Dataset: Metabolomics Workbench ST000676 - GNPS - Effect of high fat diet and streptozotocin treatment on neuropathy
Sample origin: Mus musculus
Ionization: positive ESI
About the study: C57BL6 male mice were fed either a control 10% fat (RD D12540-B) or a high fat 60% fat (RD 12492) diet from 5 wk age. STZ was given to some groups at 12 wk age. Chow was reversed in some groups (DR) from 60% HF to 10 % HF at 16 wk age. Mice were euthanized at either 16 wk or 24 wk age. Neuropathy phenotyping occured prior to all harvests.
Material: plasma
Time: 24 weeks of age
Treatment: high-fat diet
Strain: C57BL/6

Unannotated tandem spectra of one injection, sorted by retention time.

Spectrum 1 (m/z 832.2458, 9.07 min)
832.246 999
355.069 197
649.517 65
773.515 58
281.051 47
429.092 33
221.086 29
503.108 21
184.073 18
577.125 16
415.035 14
295.099 12
341.021 11
815.204 9
267.001 7
400.985 6

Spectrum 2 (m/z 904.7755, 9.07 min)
631.495 999
605.478 655
887.580 444
577.518 434
887.739 262
293.209 118
869.728 79
627.535 46
621.325 39

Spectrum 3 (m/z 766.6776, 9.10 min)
766.675 999
88.112 116
581.534 9
764.213 6
684.606 5

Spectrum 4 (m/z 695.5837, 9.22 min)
695.582 999
580.541 461
369.354 439
327.235 59
161.132 16

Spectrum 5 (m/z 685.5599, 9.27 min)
685.555 999
369.351 309
317.211 199
468.411 44
370.354 41
680.618 23
384.319 22
299.200 19
467.411 18
650.593 16
440.383 16
161.131 15
439.383 14
371.362 14
412.351 12
383.326 11
580.535 11
524.478 10

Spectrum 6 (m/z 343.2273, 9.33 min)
302.144 999
343.231 237
301.147 108
325.212 65
117.070 64
169.101 53
131.085 50
129.072 48
167.084 45
183.116 44
327.089 40
119.081 38
223.141 37
325.234 37
209.133 36
181.104 35
88.111 35
143.084 35
145.098 34
327.008 31
133.101 30

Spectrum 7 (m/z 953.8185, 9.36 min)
640.627 999
675.670 546
279.158 381
658.644 87
205.088 51

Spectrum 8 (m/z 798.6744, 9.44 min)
798.676 999
391.286 542
88.112 101
149.023 89
780.557 80
279.160 37
184.074 32
167.034 30
680.617 25
261.149 24
408.312 18

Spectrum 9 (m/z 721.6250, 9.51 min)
721.627 999
59.063 101
719.329 10
451.222 7

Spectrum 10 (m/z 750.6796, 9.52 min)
750.678 999
88.112 218

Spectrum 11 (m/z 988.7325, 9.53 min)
988.738 999
710.560 574
709.555 201
643.477 32
971.773 30
669.489 24
907.532 18

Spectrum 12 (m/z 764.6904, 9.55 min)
764.683 999
579.540 415
617.182 228
102.127 228
369.352 62
616.181 46
493.430 23
623.505 20
88.112 14
663.578 13
